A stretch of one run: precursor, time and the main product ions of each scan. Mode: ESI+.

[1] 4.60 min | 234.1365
Weak (below 15%) | 105.038; 197.012; 234.138
Strong (above 15% of base peak) | 91.054; 105.070; 117.070; 129.069; 141.070; 155.085; 178.078; 191.086; 192.093; 203.086; 204.094; 205.101; 217.102; 218.109; 219.115

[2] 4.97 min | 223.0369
Strong (above 15% of base peak) | 84.961; 140.959; 158.969; 174.987; 176.980; 184.114; 184.971; 185.119; 194.993; 209.012; 212.109; 213.113; 215.023

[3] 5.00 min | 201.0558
Weak (below 15%) | 84.961; 106.991; 125.004; 140.958; 156.080; 156.975; 168.081; 174.987; 177.986; 185.115
Strong (above 15% of base peak) | 158.970; 176.981; 184.113; 194.993

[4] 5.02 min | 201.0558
Weak (below 15%) | 97.008; 125.006; 140.958; 152.952; 174.986; 185.118; 192.996; 195.993
Strong (above 15% of base peak) | 158.969; 176.979; 184.113; 194.994

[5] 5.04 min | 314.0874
Weak (below 15%) | 106.037; 150.064; 268.098; 269.099
Strong (above 15% of base peak) | 105.033; 149.060

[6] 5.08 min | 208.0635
Weak (below 15%) | 70.982; 84.959; 88.991; 98.985; 105.034; 107.001; 120.954; 156.081; 156.976; 158.990; 179.000; 182.097; 184.969; 185.116; 196.112; 197.014
Strong (above 15% of base peak) | 174.984; 184.113

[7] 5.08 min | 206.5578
Weak (below 15%) | 70.980; 95.048; 98.986; 105.035; 116.999; 138.965; 156.081; 156.976; 158.993; 185.116; 196.113; 197.010
Strong (above 15% of base peak) | 84.958; 174.986; 184.112; 184.970

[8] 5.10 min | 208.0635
Weak (below 15%) | 70.980; 84.960; 88.991; 105.035; 107.002; 138.967; 156.080; 156.974; 183.103; 184.970; 185.118; 196.113; 197.014
Strong (above 15% of base peak) | 174.986; 184.113

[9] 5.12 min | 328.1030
Weak (below 15%) | 184.112; 212.109; 258.911; 269.100; 280.070; 286.107; 298.082; 317.094; 319.094
Strong (above 15% of base peak) | 105.034; 149.060; 268.097; 316.088; 328.104

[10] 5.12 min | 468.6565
Weak (below 15%) | 269.102; 320.102; 329.105; 330.101; 374.092; 388.108; 468.657
Strong (above 15% of base peak) | 268.098; 319.099; 328.103

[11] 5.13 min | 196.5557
Weak (below 15%) | 70.981; 135.044; 156.962; 160.990; 168.080; 176.981; 185.117
Strong (above 15% of base peak) | 174.981; 184.112

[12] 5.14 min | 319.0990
Weak (below 15%) | 184.113; 185.116; 213.110; 270.102; 286.108; 292.086; 298.076; 310.086; 317.089; 319.099
Strong (above 15% of base peak) | 212.107; 268.098; 269.101; 316.087

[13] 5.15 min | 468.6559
Weak (below 15%) | 269.100; 319.328; 320.104; 322.105; 329.105; 330.102; 346.096; 374.091; 388.110
Strong (above 15% of base peak) | 268.097; 319.099; 328.103

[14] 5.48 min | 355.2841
Weak (below 15%) | 212.105; 215.026; 269.103; 270.099; 286.107; 298.079; 305.088; 315.094; 319.102; 333.114; 343.119
Strong (above 15% of base peak) | 268.097; 314.087; 316.086; 328.100; 334.097; 342.118; 355.282

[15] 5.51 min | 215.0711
Weak (below 15%) | 98.987; 103.006; 116.997; 121.017; 135.007; 139.029; 156.080; 179.003; 183.103; 185.117; 196.112; 197.011; 213.111
Strong (above 15% of base peak) | 184.112; 212.107

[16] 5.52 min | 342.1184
Weak (below 15%) | 106.038; 184.114; 212.109; 286.109; 298.073; 317.096; 319.097; 333.114; 335.101
Strong (above 15% of base peak) | 105.033; 163.076; 268.097; 269.102; 314.086; 316.085; 328.102; 334.098; 342.121

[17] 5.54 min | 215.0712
Weak (below 15%) | 84.960; 84.995; 98.986; 103.007; 105.035; 116.997; 121.017; 139.028; 156.079; 162.092; 168.082; 185.114; 190.087; 196.113; 197.014; 213.110
Strong (above 15% of base peak) | 184.113; 212.107

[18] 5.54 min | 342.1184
Weak (below 15%) | 106.036; 184.114; 212.107; 286.108; 298.075; 317.092; 319.097; 333.112; 335.102
Strong (above 15% of base peak) | 105.033; 163.075; 268.098; 269.102; 314.090; 316.088; 328.103; 334.096; 342.117

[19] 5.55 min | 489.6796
Weak (below 15%) | 269.101; 286.109; 298.076; 305.084; 315.092; 316.086; 319.099; 329.106; 334.098; 343.122; 378.086; 388.107; 489.679
Strong (above 15% of base peak) | 268.097; 314.087; 328.103; 333.114; 342.119

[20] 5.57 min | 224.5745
Weak (below 15%) | 84.996; 103.007; 135.008; 153.023; 156.082; 156.974; 158.975; 176.982; 185.117; 194.992; 213.108; 215.023
Strong (above 15% of base peak) | 98.986; 116.999; 174.986; 184.112; 184.970; 212.108

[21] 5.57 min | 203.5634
Weak (below 15%) | 84.959; 84.995; 98.987; 102.969; 103.007; 121.016; 144.991; 156.083; 185.114
Strong (above 15% of base peak) | 184.113

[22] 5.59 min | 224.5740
Strong (above 15% of base peak) | 84.959; 98.984; 135.007; 156.979; 158.971; 174.988; 176.982; 184.110; 184.968; 194.990; 212.107

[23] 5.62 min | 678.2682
Weak (below 15%) | 338.113; 367.147
Strong (above 15% of base peak) | 336.121; 337.108; 365.137; 366.140

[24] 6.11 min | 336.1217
Strong (above 15% of base peak) | 158.930; 214.917; 232.933; 250.936; 258.958; 294.912; 297.909; 308.905; 336.120

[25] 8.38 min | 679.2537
Weak (below 15%) | 282.279; 338.110; 367.137
Strong (above 15% of base peak) | 337.106; 365.138; 366.143

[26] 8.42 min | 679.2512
Weak (below 15%) | 336.119; 337.068; 338.112
Strong (above 15% of base peak) | 337.108; 365.137; 366.139

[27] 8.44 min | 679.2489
Weak (below 15%) | 282.283; 338.110
Strong (above 15% of base peak) | 337.106; 365.137; 366.139

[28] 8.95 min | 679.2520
Weak (below 15%) | 282.278; 314.883; 338.112; 367.149
Strong (above 15% of base peak) | 337.106; 365.136; 366.142

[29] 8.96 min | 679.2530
Weak (below 15%) | 282.279; 338.110
Strong (above 15% of base peak) | 337.106; 365.138; 366.138

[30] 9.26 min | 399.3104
Weak (below 15%) | 129.989; 337.105
Strong (above 15% of base peak) | 399.309

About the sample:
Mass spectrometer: impact
Study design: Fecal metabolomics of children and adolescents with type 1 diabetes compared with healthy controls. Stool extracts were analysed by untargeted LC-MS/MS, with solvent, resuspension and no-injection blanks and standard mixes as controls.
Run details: method: C18 reverse phase, positive ESI, Bruker Maxis Impact; extract: methanol-water (1:1); run type: standard
Data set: SEED Grants - - Fecal
